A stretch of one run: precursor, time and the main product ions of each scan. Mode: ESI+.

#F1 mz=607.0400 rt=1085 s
589.093,100% 588.200,37% 570.859,17% 561.076,14% 562.981,9% 563.500,9% 546.370,8% 570.075,7% 443.030,7% 569.101,7% 590.086,7% 547.198,6% 560.342,6% 544.277,6% 461.140,5% 562.082,5% 543.319,4% 576.897,4% 235.109,4% 323.052,4% 447.316,4% 467.381,4% 457.177,4% 508.300,3% 524.860,3% 194.834,3% 521.151,3% 401.393,3%

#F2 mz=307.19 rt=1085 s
289.042,100% 271.149,16% 261.061,15% 247.139,8% 290.215,7% 279.227,6% 245.061,5% 288.180,4% 265.180,4% 263.152,3% 253.188,3% 243.098,3% 233.120,3% 250.992,3% 249.065,2% 229.076,2% 205.190,2% 248.001,2%

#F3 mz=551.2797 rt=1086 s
533.121,100% 515.264,29% 534.028,17% 487.142,14% 497.179,10% 505.071,8% 469.204,6% 471.947,6% 516.274,6% 495.269,6% 507.357,6% 532.198,5% 506.105,5% 424.273,5% 513.290,4% 443.044,4% 423.020,4% 489.512,4% 425.295,4% 405.285,4% 433.268,3% 461.514,3% 498.177,3% 520.983,3% 501.497,3% 479.381,3% 488.287,3% 181.084,3%

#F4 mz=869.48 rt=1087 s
851.323,100% 664.377,31% 841.350,15% 655.196,15% 833.147,14% 605.299,11% 454.147,9% 673.450,9% 852.275,8% 833.661,8% 468.357,8% 472.220,7% 631.128,6% 629.345,6% 636.250,5% 834.217,5% 275.273,5% 691.319,4% 381.222,4% 522.432,4% 825.028,4% 602.949,4% 509.255,4% 468.878,4% 470.018,3% 403.060,3% 741.517,3% 850.460,3%

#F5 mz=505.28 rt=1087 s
487.193,100% 469.165,22% 377.236,11% 459.220,8% 488.033,8% 451.016,7% 447.164,5% 445.331,4% 441.301,4% 442.174,4% 423.142,4% 460.133,4% 433.284,3% 390.125,3% 461.324,3% 473.167,3% 477.075,3% 470.073,3% 421.248,3% 488.568,3% 359.192,3% 291.171,2% 475.380,2% 409.850,2% 462.135,2% 457.058,2% 463.354,2% 182.915,2%

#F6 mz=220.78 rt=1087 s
203.018,100% 202.025,46% 193.011,28% 175.048,24% 177.023,18% 179.051,15% 177.945,15% 206.177,10% 165.135,10% 161.077,10% 162.089,8% 174.085,8% 136.945,8% 176.073,8% 123.072,8% 163.078,7% 192.084,6% 150.945,6% 133.087,6% 84.931,6% 205.093,4% 191.049,4% 146.939,4% 180.042,4% 158.112,4% 150.032,4% 185.157,4% 184.188,4%

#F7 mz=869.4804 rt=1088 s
852.314,100% 851.321,49% 674.341,18% 655.335,12% 665.301,11% 673.267,9% 647.387,9% 656.395,8% 664.241,8% 842.448,8% 637.458,7% 834.248,7% 467.996,6% 472.199,6% 495.171,5% 648.535,5% 835.330,5% 523.378,5% 833.506,5% 849.584,4% 469.191,4% 631.208,4% 275.156,4% 606.413,3% 773.273,3% 454.085,3% 646.240,3% 399.214,3%

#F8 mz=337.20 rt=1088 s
319.101,100% 301.245,18% 291.133,18% 320.072,7% 273.059,5% 295.059,5% 305.149,4% 245.131,4% 277.055,4% 259.107,4% 283.285,3% 267.020,3% 173.025,3% 275.003,3% 263.241,3% 293.074,3% 221.069,3% 261.031,2% 237.072,2% 309.261,2% 252.948,2% 281.119,2% 279.086,2% 296.032,2%

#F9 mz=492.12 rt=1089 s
474.052,100% 473.312,40% 475.147,28% 337.133,21% 457.043,15% 429.147,15% 447.122,15% 455.962,11% 455.114,8% 446.295,6% 460.012,6% 411.126,6% 445.377,6% 428.247,6% 462.073,5% 448.284,5% 412.358,5% 464.080,4% 346.294,4% 483.070,4% 415.443,4% 338.052,4% 325.299,4% 394.197,4% 365.142,4% 444.857,3% 437.872,3% 400.459,3%

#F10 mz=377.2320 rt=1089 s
359.153,100% 341.133,16% 331.176,12% 358.208,7% 360.110,7% 345.257,5% 333.079,5% 317.349,4% 332.225,4% 313.325,3% 295.225,3% 277.123,2% 188.901,2% 349.104,2%

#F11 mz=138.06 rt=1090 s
95.881,100% 120.027,46% 109.986,45% 95.002,23% 121.044,21% 122.848,13% 110.943,12% 68.030,7% 124.119,5% 69.077,4% 101.947,3%

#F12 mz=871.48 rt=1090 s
853.255,100% 852.359,56% 665.357,21% 835.211,13% 836.203,12% 657.252,12% 649.444,12% 632.110,11% 675.336,11% 674.228,10% 648.173,9% 656.562,9% 842.492,7% 547.111,6% 399.111,6% 275.004,6% 587.057,6% 622.153,5% 843.626,5% 473.126,5% 385.097,5% 841.842,5% 663.436,4% 803.338,4% 397.250,4% 469.191,4% 524.068,4% 605.435,4%

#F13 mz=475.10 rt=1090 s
457.140,100% 456.283,49% 439.118,37% 429.126,19% 428.263,15% 346.990,11% 431.136,10% 410.957,10% 438.051,7% 458.338,7% 444.273,6% 430.227,5% 311.227,5% 412.214,5% 421.424,4% 328.987,4% 415.128,4% 399.075,4% 359.094,4% 286.156,3% 413.299,3% 392.231,3% 420.917,3% 335.240,3% 379.299,3% 420.141,3% 333.248,3% 389.361,3%

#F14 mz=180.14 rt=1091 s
123.949,100% 162.004,42% 136.991,30% 137.876,27% 151.939,11% 163.017,9% 109.914,6% 135.026,5% 151.057,4% 110.882,4% 138.866,3% 144.926,3% 107.145,3% 134.100,3% 122.889,3% 93.029,2% 136.011,2% 122.068,2% 97.955,2%

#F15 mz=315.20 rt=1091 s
297.166,100% 279.060,18% 251.192,12% 269.116,12% 241.117,9% 287.088,6% 271.192,5% 255.199,5% 253.186,4% 231.106,3% 208.993,3% 213.175,3% 259.123,3% 159.068,3% 215.120,3% 237.006,3% 283.094,3% 261.086,3% 217.155,2% 229.042,2% 173.068,2% 256.908,2% 239.149,2%

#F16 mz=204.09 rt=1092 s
186.014,100% 125.971,45% 167.915,33% 138.011,11% 176.176,9% 162.018,8% 161.082,3% 177.039,3% 144.043,3% 187.023,2% 134.128,2% 163.167,2% 158.022,2% 159.135,2%

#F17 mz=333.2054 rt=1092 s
315.156,100% 286.973,20% 297.148,18% 289.153,8% 305.186,7% 273.117,5% 269.193,5% 291.201,5% 271.118,5% 255.106,4% 259.248,4% 277.096,3% 235.070,3% 279.105,3% 275.149,3% 237.091,3% 316.097,3% 213.143,2% 249.163,2% 227.092,2% 303.170,2% 215.232,2% 245.271,2% 287.992,2% 301.032,2% 221.026,2%

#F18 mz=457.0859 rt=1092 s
439.142,100% 421.272,27% 438.275,22% 411.207,17% 329.180,15% 420.093,13% 440.122,10% 293.343,7% 393.224,7% 429.116,6% 413.329,5% 395.119,5% 311.191,5% 397.211,4% 412.177,4% 384.341,4% 420.771,4% 315.215,3% 267.036,3% 265.232,3% 375.285,3% 410.220,3% 425.173,3% 383.367,3% 357.006,3% 312.191,3% 391.267,3% 447.510,3%

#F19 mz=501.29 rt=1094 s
483.139,100% 373.129,35% 465.074,24% 455.198,16% 437.100,16% 484.057,15% 439.172,9% 447.289,8% 457.263,7% 374.113,7% 421.141,5% 419.328,5% 441.158,4% 389.018,4% 466.166,4% 434.125,4% 468.961,3% 413.202,3% 473.237,3% 375.141,3% 491.961,3% 341.219,3% 451.043,3% 355.079,3% 440.299,3% 471.271,3% 383.311,3% 403.092,2%

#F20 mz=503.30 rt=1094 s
485.080,100% 467.225,33% 485.966,14% 403.294,13% 457.326,11% 375.196,11% 441.109,11% 443.107,9% 387.258,8% 459.076,6% 455.222,6% 285.274,6% 328.959,5% 449.420,5% 343.356,5% 439.011,4% 405.307,4% 431.451,4% 468.036,4% 447.215,4% 448.890,4% 484.226,3% 411.001,3% 442.145,3% 494.730,3% 317.259,3% 358.228,3% 458.120,3%

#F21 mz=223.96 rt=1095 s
206.090,100% 205.056,83% 164.945,54% 182.857,45% 164.154,27% 177.116,22% 196.170,19% 182.059,16% 195.126,16% 207.030,16% 162.924,16% 180.890,15% 120.929,14% 207.907,13% 178.040,11% 180.162,10% 178.947,10% 149.057,10% 166.886,10% 203.107,9% 140.013,8% 162.114,8% 171.941,7% 187.136,7% 138.099,7% 93.049,7% 137.132,6% 123.065,6%

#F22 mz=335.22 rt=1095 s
317.143,100% 299.133,19% 289.117,11% 275.176,5% 271.240,5% 303.144,4% 281.276,4% 233.143,3% 318.121,3% 257.185,3% 307.242,2% 187.126,2% 189.237,2% 291.270,2% 273.293,2% 211.150,2% 231.107,2%

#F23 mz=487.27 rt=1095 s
469.183,100% 451.175,18% 470.179,14% 441.008,13% 443.143,8% 468.275,8% 423.262,7% 425.237,6% 359.157,6% 451.994,5% 433.157,4% 441.748,4% 411.230,3% 459.265,3% 445.109,3% 407.338,3% 427.016,3% 415.507,3% 335.089,3% 339.204,3% 341.205,3% 395.196,3% 356.933,2% 409.003,2% 399.289,2% 414.405,2% 293.246,2%

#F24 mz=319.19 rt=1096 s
301.126,100% 273.050,21% 283.045,13% 259.208,7% 255.187,7% 257.105,6% 275.029,4% 291.163,4% 171.120,3% 163.067,3% 189.168,3% 227.154,3% 263.084,2% 241.124,2% 201.064,2% 277.165,2%

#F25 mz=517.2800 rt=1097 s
499.109,100% 481.175,36% 389.261,20% 473.366,15% 471.319,10% 498.336,9% 485.251,9% 463.283,8% 455.368,8% 489.218,8% 435.256,6% 472.234,6% 500.061,6% 453.213,6% 371.267,5% 437.220,5% 429.159,5% 454.204,4% 443.144,4% 353.126,4% 467.148,4% 307.203,4% 421.234,4% 343.224,3% 444.957,3% 487.290,3% 390.223,3% 458.020,2%

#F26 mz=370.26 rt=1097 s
352.102,100% 353.170,75% 335.135,56% 325.034,32% 307.275,15% 334.169,14% 327.244,12% 310.128,11% 326.399,10% 299.976,10% 327.988,9% 351.144,9% 313.936,8% 325.883,7% 341.337,6% 203.226,6% 324.097,6% 191.083,6% 289.205,5% 283.281,5% 338.177,5% 311.118,5% 242.217,5% 329.382,5% 343.066,5% 235.280,5% 192.019,4% 309.082,4%

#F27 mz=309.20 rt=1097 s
291.113,100% 263.239,19% 273.093,16% 249.033,11% 290.241,8% 280.881,7% 277.011,7% 292.040,6% 176.103,5% 217.272,4% 264.179,4% 267.079,4% 220.858,4% 279.125,3% 261.192,3% 237.198,3% 213.170,2% 239.214,2% 231.173,2% 235.128,2% 265.112,2% 255.192,2% 247.196,2% 246.190,2% 225.277,2% 161.152,2% 219.029,2%

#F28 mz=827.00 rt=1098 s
809.341,100% 808.276,60% 780.856,34% 798.453,27% 807.257,22% 341.408,19% 791.148,17% 463.443,16% 781.506,15% 735.419,15% 778.464,15% 788.450,15% 410.221,15% 705.514,14% 704.524,14% 699.392,13% 803.673,13% 764.563,12% 796.076,11% 529.009,11% 480.034,10% 456.837,10% 755.338,10% 449.393,10% 751.495,9% 352.000,9% 754.153,8% 680.818,7%

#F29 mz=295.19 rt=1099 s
277.110,100% 249.091,23% 267.132,18% 259.184,12% 278.084,11% 235.120,8% 239.104,8% 253.149,7% 251.006,6% 237.051,6% 221.100,5% 250.189,5% 194.968,4% 193.105,3% 241.157,3% 179.208,3% 231.149,3% 263.000,3% 247.296,3% 155.007,3% 232.921,3% 216.861,3% 209.169,3% 252.124,3% 264.125,3% 149.132,2% 198.953,2% 227.132,2%

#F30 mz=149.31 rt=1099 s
120.969,100% 106.942,54% 93.076,40% 131.073,25% 131.945,17% 119.087,13% 80.890,11% 104.041,5% 108.079,4% 68.041,4% 78.949,4% 57.043,4% 90.886,3%

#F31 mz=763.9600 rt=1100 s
746.025,100% 745.183,67% 718.206,34% 728.195,23% 701.986,21% 683.405,16% 719.382,15% 443.499,14% 480.288,14% 729.052,13% 483.230,12% 577.213,12% 283.168,12% 717.242,11% 673.013,10% 647.360,10% 348.342,10% 519.341,9% 665.235,9% 292.246,9% 727.245,8% 417.458,8% 720.088,8% 581.175,8% 319.230,7% 575.223,7% 405.305,7% 556.510,7%

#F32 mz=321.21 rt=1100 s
303.133,100% 275.192,13% 285.135,13% 261.165,9% 278.994,9% 293.228,9% 277.032,7% 289.034,7% 194.098,7% 233.163,6% 247.113,5% 304.152,5% 257.223,4% 217.084,4% 209.122,3% 245.271,3% 265.053,3% 235.131,2% 249.235,2% 243.161,2%

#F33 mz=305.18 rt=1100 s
287.092,100% 259.128,21% 269.153,11% 163.079,10% 245.080,9% 277.054,8% 231.043,6% 263.234,5% 286.146,5% 241.214,4% 247.064,4% 249.154,3% 260.044,3% 275.123,3% 213.082,3% 288.246,3% 261.198,2% 273.003,2% 147.163,2% 189.191,2%

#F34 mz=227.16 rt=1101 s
209.081,100% 167.116,24% 168.078,22% 153.002,21% 199.026,17% 185.132,15% 157.108,7% 191.205,7% 171.135,7% 210.003,6% 211.955,6% 183.174,5% 158.958,5% 181.057,5% 173.045,4% 200.205,4% 95.012,3% 195.058,3% 163.077,3% 108.957,3% 198.208,3% 169.208,2% 166.197,2% 157.978,2%

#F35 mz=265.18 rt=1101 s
247.074,100% 219.192,26% 205.179,15% 237.058,12% 229.252,9% 248.113,8% 100.033,7% 221.077,7% 187.178,7% 201.123,6% 159.164,5% 209.181,4% 223.078,4% 190.981,4% 182.995,3% 235.089,3% 206.990,3% 176.989,3% 145.178,3% 135.149,2% 147.028,2% 137.148,2%

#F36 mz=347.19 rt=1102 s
329.112,100% 311.121,16% 301.149,16% 265.187,9% 319.120,7% 287.133,6% 285.080,6% 283.269,5% 273.068,5% 291.219,4% 209.048,3% 317.105,3% 330.211,3% 293.072,3% 255.135,2% 302.166,2% 315.140,2% 305.160,2% 220.226,2% 303.144,2% 207.062,2% 237.135,2% 219.200,2% 189.173,2% 247.207,2%

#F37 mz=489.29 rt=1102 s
471.111,100% 429.307,33% 453.216,16% 472.047,11% 442.910,10% 397.176,8% 445.207,8% 415.175,7% 470.230,6% 409.077,6% 443.506,5% 454.072,5% 389.183,5% 363.968,4% 425.203,4% 361.094,4% 371.153,4% 328.897,4% 430.319,4% 426.112,4% 363.175,3% 435.275,3% 461.333,3% 413.090,3% 315.268,3% 357.409,3% 410.925,3% 285.098,3%

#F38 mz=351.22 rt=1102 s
333.104,100% 315.212,16% 287.134,15% 304.947,15% 334.123,11% 291.223,8% 307.059,7% 323.130,7% 293.130,5% 306.198,4% 316.151,4% 275.217,4% 269.243,4% 318.946,3% 197.179,3% 263.261,3% 257.077,3% 281.213,3% 297.242,3% 223.076,3% 277.239,3% 249.101,3% 251.110,3% 342.337,3% 267.240,3% 295.237,3% 245.206,3% 321.191,2%

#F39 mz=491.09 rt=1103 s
472.994,100% 455.114,25% 472.188,16% 337.207,13% 327.154,12% 345.034,11% 445.099,8% 454.352,6% 363.274,6% 430.359,5% 473.901,4% 346.199,4% 428.885,4% 427.434,3% 426.929,3% 447.155,3% 364.271,2% 463.369,2% 259.136,2% 446.281,2% 428.253,2% 417.350,2% 409.087,2% 411.339,2% 453.820,2%

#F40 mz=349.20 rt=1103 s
331.109,100% 303.122,20% 313.163,18% 289.183,8% 330.363,6% 285.138,5% 332.082,4% 305.138,4% 295.263,3% 304.205,3% 271.212,3% 293.299,3% 257.029,3% 275.202,3% 247.230,2% 249.291,2%

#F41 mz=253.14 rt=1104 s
235.041,100% 193.085,92% 207.109,14% 217.114,11% 225.117,11% 151.169,8% 197.048,7% 235.931,5% 189.089,5% 211.066,4% 244.244,4% 234.080,4% 193.937,4% 153.120,4% 221.103,3% 147.085,3% 175.134,3% 178.951,3% 232.203,3% 223.240,2% 208.056,2% 195.189,2% 177.075,2% 206.052,2%

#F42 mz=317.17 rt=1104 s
299.178,100% 271.092,30% 281.150,21% 257.049,9% 253.255,8% 243.023,7% 289.249,7% 275.190,5% 273.127,5% 255.131,5% 229.152,5% 261.115,4% 235.248,4% 189.180,4% 284.977,3% 239.146,3% 217.143,3% 300.279,3% 211.104,3% 201.191,3% 231.132,3% 225.253,2% 287.113,2% 215.060,2% 227.177,2% 263.052,2%

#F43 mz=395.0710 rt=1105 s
267.122,100% 169.036,49% 235.127,33% 253.053,28% 377.161,23% 151.012,17% 376.254,5% 179.071,5% 193.015,5% 349.058,5% 161.025,5% 217.064,5% 167.138,5% 197.084,4% 122.977,4% 175.146,3% 162.027,3% 140.960,3% 164.948,3% 149.136,3% 331.244,3% 207.087,3% 135.114,3% 189.075,3% 183.077,3% 359.170,3% 181.188,2% 153.103,2%

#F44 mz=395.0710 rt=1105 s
268.163,100% 378.123,58% 377.206,37% 351.133,27% 236.169,21% 170.126,17% 254.190,16% 333.198,14% 350.003,13% 379.176,12% 359.175,11% 152.068,9% 360.860,9% 194.137,8% 332.252,7% 352.369,7% 354.178,6% 190.998,6% 360.090,6% 324.209,6% 294.084,6% 124.005,5% 184.132,4% 166.893,4% 325.160,4% 348.992,4% 189.140,4% 169.136,4%

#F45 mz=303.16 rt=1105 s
285.116,100% 261.114,90% 245.073,40% 243.100,27% 275.137,17% 257.145,16% 267.074,14% 227.143,13% 201.161,11% 284.218,10% 203.015,9% 229.198,7% 151.095,6% 259.169,6% 225.065,5% 241.070,5% 239.150,5% 219.046,4% 189.022,4% 247.077,4% 249.233,3% 187.078,3% 175.091,3% 288.239,3% 258.214,3% 152.955,3% 244.127,3% 242.078,3%

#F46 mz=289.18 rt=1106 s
271.058,100% 243.036,25% 151.085,14% 229.099,11% 253.078,9% 289.177,9% 247.195,8% 261.222,8% 245.098,7% 215.195,6% 225.015,4% 231.206,4% 187.000,4% 189.013,4% 233.099,3% 161.060,3% 133.032,3% 211.177,3% 272.174,3% 218.980,3% 262.098,3% 177.171,2% 172.933,2% 147.086,2% 183.169,2%

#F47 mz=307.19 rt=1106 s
289.119,100% 271.087,13% 261.196,12% 290.027,7% 247.072,7% 263.144,5% 243.173,5% 279.143,4% 245.177,4% 249.083,3% 277.089,3% 265.138,3% 280.295,2% 207.153,2% 266.017,2% 234.919,2% 274.967,2%

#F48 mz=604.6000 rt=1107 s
586.171,100% 587.078,84% 569.094,44% 559.242,22% 568.221,21% 562.886,21% 561.448,19% 560.351,18% 558.359,17% 477.038,14% 478.238,13% 542.420,12% 541.278,12% 571.996,11% 543.333,10% 498.950,9% 577.408,8% 576.475,8% 326.165,8% 479.235,7% 550.493,7% 231.133,6% 328.386,6% 582.447,6% 529.129,6% 528.225,6% 396.211,6% 471.355,5%

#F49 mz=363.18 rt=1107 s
345.040,100% 317.100,22% 344.176,21% 327.156,15% 283.103,6% 346.131,6% 331.241,6% 305.145,6% 318.146,6% 289.085,5% 303.050,5% 284.966,4% 299.131,4% 301.140,3% 243.143,3% 319.078,3% 321.163,3% 237.076,3% 267.151,3% 235.205,3% 252.929,3% 275.220,2% 335.176,2% 326.327,2% 199.246,2% 315.392,2% 320.031,2% 309.359,2%

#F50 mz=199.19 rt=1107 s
181.000,100% 157.011,32% 170.930,30% 182.082,23% 152.922,15% 106.902,13% 163.153,12% 169.123,11% 139.027,11% 155.015,11% 134.996,10% 97.122,10% 82.987,9% 95.019,9% 94.026,8% 98.078,7% 167.031,7% 108.086,7% 157.960,6% 86.056,6% 83.947,6% 68.887,6% 115.094,6% 154.126,6% 113.966,5% 81.948,5% 70.021,5% 120.981,5%

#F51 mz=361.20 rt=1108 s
343.090,100% 325.102,15% 315.147,14% 328.998,8% 344.171,7% 301.130,7% 297.192,7% 317.158,6% 232.948,6% 299.235,6% 307.200,6% 283.260,6% 333.302,5% 342.297,5% 319.239,5% 304.892,4% 216.120,4% 276.892,4% 243.004,3% 313.140,3% 263.118,3% 279.061,3% 283.931,3% 315.933,3% 215.144,2% 324.152,2% 207.238,2% 311.055,2%

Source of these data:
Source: Spheciospongia vesparium
MS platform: 7T LTQ FT Ultra, Thermo Fisher Scientific
Study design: Dissolved organic matter in reef seawater was profiled to test how sponge metabolism changes its composition. Seawater entering (inhalant) and exiting (exhalent) two Caribbean sponge species was compared with off reef seawater.
This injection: material: seawater dissolved organic matter extract; setting: near-shore hard bottom reef; method: reverse phase LC, positive ESI, FT-ICR; treatment: inhalant reef water
Title: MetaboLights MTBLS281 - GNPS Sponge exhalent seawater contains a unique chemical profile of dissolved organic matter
